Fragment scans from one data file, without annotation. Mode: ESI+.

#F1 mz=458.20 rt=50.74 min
458.200 (100)
